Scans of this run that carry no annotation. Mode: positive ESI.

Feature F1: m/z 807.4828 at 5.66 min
# Major (over 20%)
355.152 / 381.204 / 382.203 / 415.209 / 416.211
# Moderate (5 to 20%)
247.093 / 295.130 / 321.181 / 337.175 / 417.219

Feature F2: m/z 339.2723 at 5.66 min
# Major (over 20%)
97.060 / 125.102 / 163.078 / 187.114 / 211.146 / 253.193 / 280.234 / 299.207 / 323.197 / 337.236

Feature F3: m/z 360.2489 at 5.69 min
# Major (over 20%)
145.099 / 155.083 / 299.200 / 300.204
# Moderate (5 to 20%)
105.069 / 119.086 / 211.146 / 229.120 / 253.197 / 281.190

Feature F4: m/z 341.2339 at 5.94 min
# Major (over 20%)
145.096 / 169.097 / 171.118 / 195.117 / 197.134 / 206.107 / 239.144 / 253.194 / 281.190 / 299.200

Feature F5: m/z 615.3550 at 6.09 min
# Major (over 20%)
267.083 / 597.305
# Moderate (5 to 20%)
198.084 / 351.205 / 367.228 / 393.183 / 437.270 / 566.290 / 580.304 / 598.308

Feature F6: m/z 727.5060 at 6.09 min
# Major (over 20%)
137.134 / 161.089 / 243.146 / 245.052 / 266.223 / 321.177 / 356.189 / 371.256 / 381.201 / 597.314

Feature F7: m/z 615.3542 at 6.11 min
# Major (over 20%)
267.079 / 393.186 / 437.260 / 463.244 / 565.277 / 597.304 / 598.312 / 613.331
# Moderate (5 to 20%)
221.151 / 229.161

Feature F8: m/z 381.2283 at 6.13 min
# Major (over 20%)
157.081 / 196.173 / 271.037 / 271.162 / 302.145 / 311.152 / 321.181 / 322.182 / 323.186 / 378.273

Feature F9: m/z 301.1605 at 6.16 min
# Major (over 20%)
116.060 / 147.119 / 176.025 / 205.113 / 245.084 / 254.194 / 265.195 / 283.199 / 285.221 / 299.201

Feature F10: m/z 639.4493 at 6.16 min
# Major (over 20%)
100.069 / 171.066 / 223.088 / 226.944 / 322.156 / 371.136 / 457.180 / 506.319 / 605.826 / 637.300

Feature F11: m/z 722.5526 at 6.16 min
# Major (over 20%)
137.097 / 148.091 / 158.108 / 220.132 / 341.227 / 345.064 / 379.280 / 419.148 / 435.211 / 490.725

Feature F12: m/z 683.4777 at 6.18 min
# Major (over 20%)
229.192 / 257.153 / 302.107 / 612.338 / 635.418 / 671.457 / 679.364 / 679.487 / 680.890 / 681.404

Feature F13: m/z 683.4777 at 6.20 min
# Major (over 20%)
143.109 / 226.956 / 232.093 / 399.217 / 438.225 / 601.294 / 614.930 / 637.294 / 651.320 / 667.405

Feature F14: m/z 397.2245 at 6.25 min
# Major (over 20%)
337.176 / 338.181
# Moderate (5 to 20%)
119.089 / 150.886 / 225.074 / 261.907 / 339.195 / 347.200 / 380.214 / 395.197

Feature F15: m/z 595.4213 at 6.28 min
# Major (over 20%)
123.120 / 140.069 / 143.090 / 226.951 / 230.114 / 280.161 / 287.175 / 469.237 / 495.825 / 593.327

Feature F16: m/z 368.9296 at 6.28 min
# Major (over 20%)
147.121 / 229.032 / 245.981 / 325.202 / 326.892 / 348.895 / 350.894 / 351.895 / 366.911 / 367.190

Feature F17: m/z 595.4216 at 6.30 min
# Major (over 20%)
142.066 / 171.060 / 262.103 / 294.119 / 299.184 / 316.170 / 337.291 / 367.247 / 537.199 / 593.784

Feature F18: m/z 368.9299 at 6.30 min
# Major (over 20%)
326.909 / 350.895 / 366.908
# Moderate (5 to 20%)
269.974 / 324.906 / 329.180 / 348.896 / 349.897 / 352.889 / 367.224

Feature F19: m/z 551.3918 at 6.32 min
# Major (over 20%)
155.070 / 215.088 / 238.146 / 243.116 / 386.885 / 421.325 / 435.264 / 439.259 / 465.241 / 537.314

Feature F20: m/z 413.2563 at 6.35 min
# Major (over 20%)
367.222
# Moderate (5 to 20%)
136.831 / 181.098 / 189.034 / 239.052 / 267.210 / 285.225 / 323.149 / 352.275 / 368.227

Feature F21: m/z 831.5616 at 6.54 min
# Major (over 20%)
367.224 / 368.226 / 427.245 / 428.248
# Moderate (5 to 20%)
267.212 / 307.205
# Minor (up to 5%)
211.143 / 327.233 / 369.226 / 429.254

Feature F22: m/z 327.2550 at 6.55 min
# Major (over 20%)
173.131 / 267.209 / 268.213
# Moderate (5 to 20%)
145.100 / 183.115 / 197.132 / 211.149 / 225.164 / 285.221 / 286.310

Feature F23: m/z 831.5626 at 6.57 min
# Major (over 20%)
367.224 / 368.226 / 427.245 / 428.247
# Moderate (5 to 20%)
267.208 / 307.203 / 369.231
# Minor (up to 5%)
243.210 / 285.216 / 429.248

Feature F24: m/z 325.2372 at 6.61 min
# Major (over 20%)
128.077 / 137.098 / 163.008 / 173.128 / 185.127 / 211.152 / 265.197 / 267.208 / 286.312 / 311.150

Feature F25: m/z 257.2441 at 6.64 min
# Major (over 20%)
119.085 / 121.101 / 133.098 / 145.100 / 147.115 / 149.132 / 161.131 / 184.015 / 201.161 / 255.120

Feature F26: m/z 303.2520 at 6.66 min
# Major (over 20%)
285.222 / 301.139
# Moderate (5 to 20%)
175.837 / 183.117 / 187.110 / 199.145 / 225.160 / 261.217 / 267.209 / 286.226

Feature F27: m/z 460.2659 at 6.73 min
# Major (over 20%)
146.068 / 337.154 / 338.161
# Moderate (5 to 20%)
148.081 / 163.111 / 200.097 / 278.919 / 321.128 / 339.172 / 394.749

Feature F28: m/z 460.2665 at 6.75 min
# Major (over 20%)
146.068 / 337.156
# Moderate (5 to 20%)
147.073 / 174.030 / 229.197 / 257.949 / 327.946 / 338.164 / 351.167 / 355.168

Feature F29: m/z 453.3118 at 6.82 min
# Major (over 20%)
323.146 / 324.146
# Moderate (5 to 20%)
256.968 / 268.133 / 271.142 / 300.107 / 364.203 / 419.263 / 435.269 / 451.213

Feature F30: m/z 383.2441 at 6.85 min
# Major (over 20%)
323.198 / 324.197
# Moderate (5 to 20%)
262.990 / 306.180 / 309.203 / 334.708 / 341.208 / 342.214 / 346.166 / 369.194

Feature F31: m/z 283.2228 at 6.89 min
# Major (over 20%)
145.099 / 173.133 / 176.154 / 183.119 / 195.116 / 226.198 / 227.142 / 243.224 / 243.885 / 267.215

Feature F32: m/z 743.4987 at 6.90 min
# Major (over 20%)
383.218 / 384.222
# Moderate (5 to 20%)
323.198 / 382.271
# Minor (up to 5%)
349.190 / 385.229 / 386.229 / 405.206 / 604.146 / 741.460

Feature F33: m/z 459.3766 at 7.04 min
# Major (over 20%)
383.220
# Moderate (5 to 20%)
109.101 / 135.113 / 175.110 / 287.200 / 323.198 / 329.198 / 384.222 / 414.148 / 417.194

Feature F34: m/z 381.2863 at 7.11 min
# Major (over 20%)
158.962 / 163.149 / 183.104 / 209.081 / 313.165 / 315.102 / 315.936 / 323.200 / 324.201 / 336.118

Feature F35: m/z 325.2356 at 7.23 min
# Major (over 20%)
267.208 / 323.183
# Moderate (5 to 20%)
108.952 / 173.159 / 197.144 / 211.150 / 224.171 / 228.872 / 237.943 / 249.118

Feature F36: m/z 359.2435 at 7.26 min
# Major (over 20%)
133.063 / 135.086 / 147.116 / 160.093 / 161.132 / 223.132 / 262.077 / 267.243 / 279.195 / 357.267

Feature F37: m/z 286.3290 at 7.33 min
# Major (over 20%)
131.085 / 144.101 / 145.104 / 150.134 / 167.033 / 267.211 / 284.295 / 284.330
# Moderate (5 to 20%)
109.104 / 164.068

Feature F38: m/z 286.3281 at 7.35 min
# Major (over 20%)
123.116 / 175.108 / 181.107 / 184.891 / 191.189 / 210.133 / 229.157 / 229.213 / 267.211 / 284.330

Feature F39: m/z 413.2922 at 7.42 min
# Major (over 20%)
109.100 / 121.069 / 177.112 / 278.013 / 352.280 / 353.243 / 354.250 / 377.387 / 410.313 / 411.754

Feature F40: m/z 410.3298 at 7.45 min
# Major (over 20%)
105.070 / 132.983 / 171.032 / 177.120 / 179.090 / 250.146 / 275.151 / 282.049 / 343.171 / 363.846

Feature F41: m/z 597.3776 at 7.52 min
# Major (over 20%)
191.104 / 253.103 / 595.379
# Moderate (5 to 20%)
119.087 / 143.093 / 209.111 / 229.162 / 253.139 / 254.109 / 511.279

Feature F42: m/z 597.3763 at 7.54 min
# Major (over 20%)
191.104 / 253.105
# Moderate (5 to 20%)
254.106 / 595.377
# Minor (up to 5%)
165.908 / 209.112 / 399.210 / 525.815 / 552.009 / 595.242

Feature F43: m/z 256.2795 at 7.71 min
# Major (over 20%)
100.081 / 102.092 / 128.100 / 167.184 / 172.168 / 190.891 / 198.123 / 233.012 / 235.989 / 254.164

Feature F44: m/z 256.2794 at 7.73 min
# Major (over 20%)
97.103 / 116.109 / 156.093 / 158.145 / 165.903 / 189.169 / 195.140 / 198.109 / 199.121 / 208.834

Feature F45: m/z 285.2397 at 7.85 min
# Major (over 20%)
105.070 / 131.084 / 133.100 / 147.116 / 149.130 / 197.129 / 211.148 / 242.161 / 267.211 / 283.208

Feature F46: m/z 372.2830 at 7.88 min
# Major (over 20%)
311.233 / 312.238
# Moderate (5 to 20%)
271.239 / 313.239
# Minor (up to 5%)
105.087 / 107.086 / 119.086 / 199.113 / 219.212 / 245.230

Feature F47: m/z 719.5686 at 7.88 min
# Major (over 20%)
311.235 / 371.254 / 372.257
# Moderate (5 to 20%)
175.147 / 289.248 / 312.239 / 313.243 / 373.261
# Minor (up to 5%)
155.003 / 218.202

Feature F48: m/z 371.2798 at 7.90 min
# Major (over 20%)
311.234
# Moderate (5 to 20%)
289.249 / 312.237 / 369.262
# Minor (up to 5%)
159.120 / 175.162 / 226.959 / 231.209 / 272.246 / 322.171

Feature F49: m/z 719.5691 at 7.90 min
# Major (over 20%)
311.235 / 371.255
# Moderate (5 to 20%)
271.249 / 372.259
# Minor (up to 5%)
179.141 / 203.180 / 226.950 / 313.244 / 373.270 / 585.936

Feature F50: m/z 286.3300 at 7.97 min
# Major (over 20%)
91.053 / 121.972 / 144.103 / 156.117 / 209.119 / 245.909 / 267.212 / 269.232 / 284.295 / 284.336

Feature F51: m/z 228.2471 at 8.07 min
# Major (over 20%)
126.954 / 133.066 / 142.017 / 143.932 / 145.929 / 163.937 / 186.955 / 211.946 / 212.143 / 224.043

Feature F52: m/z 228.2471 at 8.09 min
# Major (over 20%)
96.964 / 118.941 / 128.954 / 145.956 / 157.996 / 158.960 / 160.091 / 160.948 / 163.943 / 204.968

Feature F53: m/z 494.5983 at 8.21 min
# Major (over 20%)
226.953 / 288.922 / 356.912 / 362.926 / 388.321 / 407.021 / 424.991 / 427.210 / 442.754 / 472.254

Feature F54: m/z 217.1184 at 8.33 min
# Major (over 20%)
101.005 / 130.003 / 132.963 / 145.980 / 158.957 / 161.082 / 199.985 / 215.088 / 215.126 / 215.174

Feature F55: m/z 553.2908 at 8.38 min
# Major (over 20%)
149.098 / 171.074 / 300.194 / 397.300 / 419.183 / 505.246 / 536.777 / 551.355 / 551.414 / 551.621

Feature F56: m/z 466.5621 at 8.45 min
# Major (over 20%)
136.955 / 294.206 / 297.169 / 301.137 / 330.906 / 352.905 / 395.934 / 405.882 / 463.308 / 463.773

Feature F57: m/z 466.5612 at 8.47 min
# Major (over 20%)
128.955 / 188.098 / 259.950 / 265.963 / 317.897 / 327.930 / 331.934 / 399.211 / 463.301 / 463.770

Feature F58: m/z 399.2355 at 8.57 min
# Major (over 20%)
133.087 / 134.018 / 231.093 / 240.064 / 264.956 / 313.188 / 343.216 / 365.147 / 396.432 / 397.253

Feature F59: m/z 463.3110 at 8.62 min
# Major (over 20%)
161.853 / 209.114 / 210.027 / 211.072 / 292.903 / 294.970 / 297.076 / 328.834 / 393.913 / 411.158

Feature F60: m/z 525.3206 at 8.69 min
# Major (over 20%)
232.127 / 522.596 / 523.354 / 523.594
# Moderate (5 to 20%)
184.901 / 354.263 / 460.937 / 488.490 / 492.885 / 522.286

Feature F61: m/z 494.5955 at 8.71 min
# Major (over 20%)
130.079 / 144.078 / 226.954 / 272.955 / 281.085 / 288.924 / 373.222 / 401.756 / 405.878 / 492.298

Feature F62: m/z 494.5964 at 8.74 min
# Major (over 20%)
180.048 / 188.101 / 220.942 / 242.287 / 270.312 / 288.921 / 294.950 / 373.103 / 411.239 / 446.287

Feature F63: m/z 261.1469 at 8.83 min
# Major (over 20%)
53.914 / 98.977 / 125.911 / 187.070 / 207.889 / 219.095 / 220.959 / 245.102 / 259.119 / 259.282

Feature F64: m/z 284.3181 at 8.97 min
# Major (over 20%)
102.092 / 103.897 / 113.093 / 125.093 / 171.162 / 195.140 / 199.154 / 233.136 / 242.067 / 265.142

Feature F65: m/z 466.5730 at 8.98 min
# Major (over 20%)
175.010 / 187.091 / 242.282 / 259.115 / 322.240 / 360.224 / 363.919 / 463.263 / 463.303 / 463.767

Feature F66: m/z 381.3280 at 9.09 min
# Major (over 20%)
157.084 / 201.891 / 226.951 / 243.956 / 334.296 / 338.339 / 341.247 / 342.207 / 364.383 / 366.350

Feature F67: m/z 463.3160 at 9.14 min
# Major (over 20%)
226.108 / 227.958 / 324.950 / 330.237 / 375.197 / 423.369 / 428.238 / 445.384 / 449.437 / 456.220

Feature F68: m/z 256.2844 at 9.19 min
# Major (over 20%)
186.184 / 213.135 / 254.063

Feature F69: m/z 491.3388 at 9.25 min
# Major (over 20%)
158.965 / 220.932 / 242.281 / 243.283 / 288.923 / 336.191 / 350.306 / 385.238 / 431.291 / 458.267

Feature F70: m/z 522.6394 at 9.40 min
# Major (over 20%)
129.983 / 154.086 / 188.100 / 196.126 / 223.097 / 299.215 / 320.862 / 456.315 / 479.288 / 485.290

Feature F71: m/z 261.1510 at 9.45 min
# Major (over 20%)
64.040 / 172.901 / 173.076 / 208.139 / 214.089 / 258.281 / 259.078 / 259.119 / 259.260 / 259.287

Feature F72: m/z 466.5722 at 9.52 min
# Major (over 20%)
209.121 / 242.279 / 262.923 / 266.989 / 405.962 / 423.269 / 463.279 / 463.790 / 464.288 / 464.778

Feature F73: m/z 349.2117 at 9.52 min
# Major (over 20%)
174.100 / 183.063 / 218.189 / 289.166 / 347.121 / 347.213

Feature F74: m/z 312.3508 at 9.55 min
# Major (over 20%)
123.076 / 143.031 / 163.096 / 166.085 / 187.056 / 201.077 / 247.080 / 262.077 / 270.280 / 310.300

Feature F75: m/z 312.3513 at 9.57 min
# Major (over 20%)
143.033 / 185.137 / 257.181 / 265.074 / 299.173 / 309.902 / 310.316

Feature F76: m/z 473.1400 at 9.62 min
# Major (over 20%)
172.115 / 471.105 / 471.334
# Moderate (5 to 20%)
200.953 / 265.963 / 400.928 / 427.688 / 459.274 / 471.220 / 471.298

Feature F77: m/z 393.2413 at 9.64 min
# Major (over 20%)
151.007 / 167.048 / 261.131 / 281.851 / 349.178 / 377.324 / 391.183 / 391.201

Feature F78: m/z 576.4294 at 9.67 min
# Major (over 20%)
158.962 / 226.959 / 442.874 / 444.858 / 565.390 / 573.306 / 573.347 / 573.905 / 574.342 / 574.409

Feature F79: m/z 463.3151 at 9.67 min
# Major (over 20%)
149.134 / 167.033 / 184.880 / 216.755 / 226.959 / 324.872 / 391.119 / 395.068 / 438.203 / 461.801

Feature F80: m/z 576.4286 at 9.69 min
# Major (over 20%)
362.927 / 442.869 / 565.414 / 565.900 / 573.337 / 573.455 / 573.902 / 574.346 / 574.404 / 574.906

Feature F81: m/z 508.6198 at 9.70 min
# Major (over 20%)
194.990 / 285.336 / 306.880 / 333.173 / 418.873 / 463.821 / 471.109 / 479.246 / 505.385 / 507.100

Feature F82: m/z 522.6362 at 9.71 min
# Major (over 20%)
177.057 / 213.080 / 230.918 / 238.899 / 250.893 / 454.972 / 456.833 / 465.529 / 469.289 / 520.155

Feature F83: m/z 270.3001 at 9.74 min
# Major (over 20%)
135.006 / 144.077 / 173.123 / 179.154 / 181.171 / 188.032 / 189.999 / 211.097 / 222.906 / 268.331

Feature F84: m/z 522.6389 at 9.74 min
# Major (over 20%)
184.885 / 200.114 / 216.916 / 252.863 / 270.332 / 312.289 / 385.234 / 519.306 / 520.315 / 520.580

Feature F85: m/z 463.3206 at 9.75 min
# Major (over 20%)
140.067 / 218.122 / 243.944 / 300.965 / 325.058 / 335.290 / 381.292 / 391.209 / 393.199 / 460.292

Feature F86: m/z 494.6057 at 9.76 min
# Major (over 20%)
226.952 / 240.266 / 288.926 / 289.793 / 362.927 / 463.771 / 492.550
# Moderate (5 to 20%)
177.104 / 395.740 / 451.278

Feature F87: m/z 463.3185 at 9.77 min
# Major (over 20%)
149.025 / 156.080 / 184.904 / 257.947 / 261.159 / 349.375 / 393.215 / 431.762 / 460.296 / 460.809

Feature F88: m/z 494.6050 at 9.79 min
# Major (over 20%)
226.950 / 242.284 / 288.925 / 313.845 / 362.924 / 463.264 / 492.257 / 492.298 / 492.545 / 492.787

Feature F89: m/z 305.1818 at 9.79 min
# Major (over 20%)
90.976 / 215.199 / 233.091 / 261.189 / 285.138 / 285.225 / 303.145 / 303.217

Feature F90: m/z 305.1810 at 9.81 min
# Major (over 20%)
101.055 / 133.158 / 171.022 / 178.965 / 244.199 / 261.906 / 283.909 / 303.138 / 303.182 / 303.236

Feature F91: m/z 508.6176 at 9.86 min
# Major (over 20%)
178.138 / 210.117 / 306.889 / 314.243 / 373.206 / 439.352 / 471.797 / 488.824 / 506.286 / 506.338

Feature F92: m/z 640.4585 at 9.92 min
# Major (over 20%)
142.119 / 184.894 / 388.867 / 404.913 / 437.300 / 486.316 / 489.868 / 568.218 / 571.758 / 605.646

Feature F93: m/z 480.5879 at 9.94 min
# Major (over 20%)
140.067 / 173.086 / 182.894 / 242.929 / 271.246 / 277.883 / 353.306 / 370.820 / 460.664 / 478.045

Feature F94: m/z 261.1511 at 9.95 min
# Major (over 20%)
117.959 / 137.115 / 211.040 / 220.066 / 236.898 / 258.117 / 259.074 / 259.113 / 259.218 / 259.285

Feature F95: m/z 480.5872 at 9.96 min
# Major (over 20%)
166.088 / 254.280 / 256.263 / 270.313 / 347.900 / 349.197 / 477.201 / 477.291 / 478.206

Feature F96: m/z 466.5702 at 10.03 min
# Major (over 20%)
129.983 / 158.970 / 264.972 / 265.960 / 396.359 / 449.354 / 463.325 / 463.775 / 464.299 / 464.788

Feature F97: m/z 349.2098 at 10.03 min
# Major (over 20%)
153.985 / 218.170 / 281.912 / 331.241 / 333.293 / 347.148

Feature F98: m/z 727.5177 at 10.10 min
# Major (over 20%)
158.963 / 184.888 / 226.956 / 252.872 / 292.238 / 352.840 / 463.912 / 592.803 / 657.363 / 723.497

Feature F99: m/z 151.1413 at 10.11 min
# Major (over 20%)
120.079 / 135.104
# Moderate (5 to 20%)
91.058 / 107.059 / 107.086 / 122.099 / 134.096 / 136.104 / 139.064 / 148.123

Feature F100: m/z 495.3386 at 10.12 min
# Major (over 20%)
226.950 / 294.939 / 362.925 / 463.273
# Moderate (5 to 20%)
158.962 / 205.104 / 373.223 / 404.974 / 465.781 / 492.556

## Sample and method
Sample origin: Cyanobacteria
Instrument: maXis
Preparation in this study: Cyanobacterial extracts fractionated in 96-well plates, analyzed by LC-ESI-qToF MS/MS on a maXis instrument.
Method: LC-ESI-qToF MS/MS, maXis
Dataset: Cyanobacteria
